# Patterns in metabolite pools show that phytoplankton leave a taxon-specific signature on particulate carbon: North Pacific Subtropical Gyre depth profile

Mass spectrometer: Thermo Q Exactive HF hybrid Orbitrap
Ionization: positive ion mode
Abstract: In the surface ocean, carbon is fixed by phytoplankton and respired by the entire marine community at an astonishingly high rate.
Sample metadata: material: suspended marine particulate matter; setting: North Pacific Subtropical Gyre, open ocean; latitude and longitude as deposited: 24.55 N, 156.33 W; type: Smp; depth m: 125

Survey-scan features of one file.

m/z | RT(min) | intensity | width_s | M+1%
189.149 | 2.40 | 2.0e5 | 8 | -
216.095 | 2.41 | 1.4e5 | 13 | -
183.989 | 2.41 | 9.3e4 | 12 | -
153.128 | 2.41 | 7.1e4 | 26 | -
129.055 | 2.41 | 6.9e4 | 5 | -
180.575 | 2.41 | 6.5e4 | 2 | -
141.055 | 2.41 | 5.5e4 | 5 | -
214.064 | 2.41 | 6.1e4 | 13 | -
347.168 | 2.42 | 7.1e4 | 4 | -
217.107 | 2.43 | 4.5e4 | 24 | -
213.160 | 2.43 | 4.3e4 | 14 | -
215.164 | 2.43 | 4.3e4 | 7 | -
265.155 | 2.44 | 6.4e4 | 6 | -
119.086 | 2.44 | 4.9e4 | 142 | -
180.575 | 2.45 | 5.8e4 | 2 | -
190.073 | 2.46 | 1.2e5 | 4 | -
127.050 | 2.46 | 1.7e5 | 2 | -
180.574 | 2.47 | 4.7e4 | 2 | -
116.082 | 2.48 | 3.5e5 | 189 | -
157.086 | 2.48 | 8.1e4 | 7 | -
94.546 | 2.49 | 2.5e5 | 8 | -
110.522 | 2.49 | 1.9e5 | 5 | -
135.117 | 2.50 | 5.2e4 | 13 | -
121.102 | 2.50 | 4.6e4 | 36 | -
152.057 | 2.50 | 6.4e4 | 4 | -
180.575 | 2.51 | 5.0e4 | 5 | -
216.096 | 2.52 | 1.5e5 | 13 | -
178.109 | 2.52 | 4.7e4 | 40 | -
155.093 | 2.52 | 1.5e5 | 160 | -
189.135 | 2.52 | 5.9e4 | 84 | -
131.118 | 2.52 | 5.9e4 | 116 | -
200.103 | 2.52 | 4.3e4 | 2 | -
110.522 | 2.53 | 2.4e5 | 3 | -
142.051 | 2.53 | 9.4e4 | 4 | -
99.513 | 2.53 | 6.3e4 | 7 | -
180.575 | 2.53 | 6.1e4 | 3 | -
190.119 | 2.53 | 5.5e4 | 80 | -
97.515 | 2.53 | 4.8e4 | 7 | -
245.186 | 2.54 | 1.4e5 | 6 | -
111.541 | 2.54 | 4.4e4 | 10 | -
92.035 | 2.55 | 1.3e5 | 140 | -
100.064 | 2.55 | 9.2e4 | 63 | -
123.056 | 2.55 | 5.2e5 | 1 | -
127.050 | 2.55 | 2.5e5 | 12 | -
111.056 | 2.55 | 2.3e5 | 162 | -
113.060 | 2.55 | 2.3e5 | 150 | -
259.148 | 2.55 | 2.1e5 | 65 | -
126.055 | 2.55 | 1.9e5 | 1 | -
129.055 | 2.55 | 1.5e5 | 1 | -
157.086 | 2.55 | 1.3e5 | 9 | -
128.071 | 2.55 | 1.2e5 | 38 | -
144.066 | 2.55 | 1.2e5 | 2 | -
96.056 | 2.55 | 1.1e5 | 70 | -
142.086 | 2.55 | 1.0e5 | 2 | -
223.118 | 2.55 | 9.2e4 | 3 | -
155.070 | 2.55 | 9.0e4 | 14 | -
140.070 | 2.55 | 8.2e4 | 3 | -
158.081 | 2.55 | 7.5e4 | 13 | -
101.035 | 2.55 | 7.5e4 | 183 | -
138.055 | 2.55 | 6.5e4 | 20 | -
113.035 | 2.55 | 6.4e4 | 12 | -
153.055 | 2.55 | 6.2e4 | 4 | -
214.115 | 2.55 | 5.8e4 | 3 | -
160.097 | 2.55 | 5.6e4 | 4 | -
185.081 | 2.55 | 4.9e4 | 4 | -
137.071 | 2.55 | 4.5e4 | 8 | -
122.060 | 2.55 | 4.3e4 | 36 | -
199.097 | 2.56 | 4.3e4 | 29 | -
110.061 | 2.57 | 2.3e5 | 1 | -
96.045 | 2.57 | 1.9e5 | 3 | -
126.055 | 2.57 | 1.6e5 | 1 | -
141.055 | 2.57 | 1.3e5 | 3 | -
154.086 | 2.57 | 1.0e5 | 69 | -
120.981 | 2.57 | 7.1e4 | 5 | -
124.076 | 2.57 | 5.2e4 | 7 | -
197.117 | 2.57 | 4.4e4 | 13 | -
135.117 | 2.57 | 4.2e4 | 17 | -
295.166 | 2.58 | 5.7e4 | 5 | -
248.051 | 2.58 | 5.9e4 | 106 | -
290.160 | 2.59 | 2.9e5 | 4 | 16
110.521 | 2.59 | 1.8e5 | 1 | -
142.052 | 2.60 | 7.6e4 | 9 | -
180.574 | 2.60 | 4.6e4 | 2 | -
94.546 | 2.61 | 2.2e5 | 8 | -
206.068 | 2.61 | 7.5e4 | 4 | -
208.575 | 2.61 | 5.6e4 | 21 | -
99.014 | 2.62 | 4.4e4 | 17 | -
175.097 | 2.64 | 6.5e4 | 6 | -
135.081 | 2.64 | 5.1e4 | 39 | -
177.087 | 2.64 | 6.7e4 | 109 | -
214.115 | 2.65 | 6.1e4 | 8 | -
216.095 | 2.65 | 1.7e5 | 7 | -
180.575 | 2.65 | 4.3e4 | 2 | -
213.282 | 2.66 | 4.3e4 | 17 | -
216.096 | 2.66 | 1.4e5 | 12 | -
107.086 | 2.67 | 8.3e4 | 22 | -
123.117 | 2.67 | 1.7e5 | 4 | -
159.102 | 2.67 | 5.1e4 | 5 | -
135.077 | 2.68 | 2.4e5 | 157 | -
180.574 | 2.68 | 5.2e4 | 8 | -
120.981 | 2.69 | 5.1e4 | 4 | -
179.093 | 2.71 | 6.9e5 | 163 | -
303.142 | 2.72 | 1.1e5 | 4 | -
326.218 | 2.72 | 6.9e4 | 3 | -
298.186 | 2.72 | 1.1e5 | 4 | -
281.160 | 2.72 | 8.1e4 | 4 | -
339.165 | 2.72 | 5.3e4 | 7 | -
102.055 | 2.73 | 7.0e5 | 170 | -
111.045 | 2.73 | 4.4e5 | 1 | -
145.061 | 2.73 | 2.7e5 | 130 | -
127.050 | 2.73 | 2.4e5 | 7 | -
129.055 | 2.73 | 2.0e5 | 3 | -
169.122 | 2.73 | 1.7e5 | 39 | -
113.024 | 2.73 | 1.5e5 | 2 | -
109.029 | 2.73 | 1.4e5 | 2 | -
102.067 | 2.73 | 1.3e5 | 162 | -
159.077 | 2.73 | 1.2e5 | 118 | -
157.086 | 2.73 | 1.1e5 | 54 | -
189.149 | 2.73 | 1.1e5 | 6 | -
181.123 | 2.73 | 9.1e4 | 1 | -
185.117 | 2.73 | 8.1e4 | 27 | -
173.081 | 2.73 | 5.3e4 | 23 | -
140.071 | 2.73 | 5.2e4 | 9 | -
153.102 | 2.73 | 4.5e4 | 3 | -
361.147 | 2.74 | 1.9e5 | 5 | 18
174.088 | 2.74 | 1.2e5 | 140 | -
384.223 | 2.74 | 1.1e5 | 6 | -
105.066 | 2.74 | 6.6e4 | 113 | -
209.154 | 2.74 | 4.2e4 | 23 | -
356.192 | 2.74 | 1.8e5 | 6 | -
94.546 | 2.75 | 2.0e5 | 6 | -
444.163 | 2.76 | 6.1e4 | 4 | -
214.064 | 2.77 | 6.4e4 | 14 | -
118.062 | 2.77 | 4.9e4 | 91 | -
151.112 | 2.78 | 6.9e4 | 51 | -
120.981 | 2.78 | 6.9e4 | 5 | -
213.135 | 2.78 | 4.7e4 | 14 | -
371.228 | 2.78 | 4.3e4 | 3 | -
110.522 | 2.79 | 2.0e5 | 13 | -
388.255 | 2.79 | 1.1e5 | 4 | -
148.977 | 2.79 | 8.6e4 | 132 | -
142.052 | 2.79 | 6.3e4 | 2 | -
146.093 | 2.80 | 1.3e5 | 80 | -
168.113 | 2.80 | 1.3e5 | 162 | -
141.984 | 2.80 | 8.6e4 | 3 | -
126.972 | 2.80 | 6.6e4 | 9 | -
129.979 | 2.80 | 4.3e4 | 38 | -
372.223 | 2.81 | 1.1e5 | 7 | -
355.197 | 2.82 | 6.5e4 | 6 | -
400.255 | 2.82 | 5.8e4 | 6 | -
180.575 | 2.83 | 4.5e4 | 10 | -
142.052 | 2.83 | 6.5e4 | 3 | -
127.050 | 2.84 | 2.0e5 | 7 | -
110.522 | 2.86 | 2.2e5 | 7 | -
377.179 | 2.86 | 1.1e5 | 6 | -
161.092 | 2.87 | 9.4e4 | 97 | -
183.088 | 2.87 | 5.1e4 | 44 | -
402.234 | 2.89 | 4.4e4 | 3 | -
96.069 | 2.89 | 4.4e4 | 8 | -
313.128 | 2.89 | 4.3e4 | 5 | -
94.546 | 2.91 | 1.9e5 | 14 | -
91.059 | 2.92 | 7.8e4 | 67 | -
127.050 | 2.92 | 1.9e5 | 18 | -
173.117 | 2.92 | 6.5e4 | 66 | -
141.055 | 2.92 | 5.0e4 | 10 | -
129.055 | 2.92 | 4.9e4 | 6 | -
196.126 | 2.92 | 4.2e4 | 2 | -
148.019 | 2.93 | 4.3e4 | 50 | -
238.130 | 2.94 | 6.6e4 | 128 | -
356.192 | 2.94 | 1.1e5 | 7 | -
160.072 | 2.94 | 6.0e4 | 125 | -
90.056 | 2.95 | 5.4e5 | 158 | -
128.107 | 2.95 | 3.1e5 | 203 | -
171.102 | 2.95 | 9.4e4 | 16 | -
113.097 | 2.95 | 5.0e4 | 107 | -
132.066 | 2.95 | 2.0e5 | 160 | -
91.051 | 2.95 | 1.8e5 | 147 | -
104.035 | 2.95 | 1.6e5 | 124 | -
149.092 | 2.95 | 1.3e5 | 122 | -
188.103 | 2.96 | 1.3e5 | 108 | -
162.088 | 2.96 | 6.3e4 | 134 | -
197.154 | 2.97 | 6.8e4 | 7 | -
131.534 | 2.97 | 5.3e4 | 27 | -
111.541 | 2.97 | 4.7e4 | 23 | -
99.045 | 2.97 | 3.3e5 | 5 | -
292.176 | 2.97 | 5.1e4 | 3 | -
326.181 | 2.97 | 4.2e4 | 2 | -
447.348 | 2.98 | 2.1e5 | 156 | -
98.048 | 2.98 | 4.2e4 | 35 | -
217.089 | 2.98 | 2.0e5 | 153 | -
142.052 | 2.98 | 5.5e4 | 9 | -
222.626 | 2.98 | 4.3e4 | 38 | -
216.096 | 2.99 | 1.8e5 | 12 | -
214.064 | 2.99 | 7.3e4 | 28 | -
159.113 | 2.99 | 7.3e4 | 135 | -
176.103 | 2.99 | 7.3e4 | 145 | -
213.135 | 2.99 | 4.4e4 | 22 | -
133.061 | 2.99 | 3.2e5 | 149 | -
156.077 | 2.99 | 2.5e5 | 157 | -
110.522 | 2.99 | 2.1e5 | 6 | -
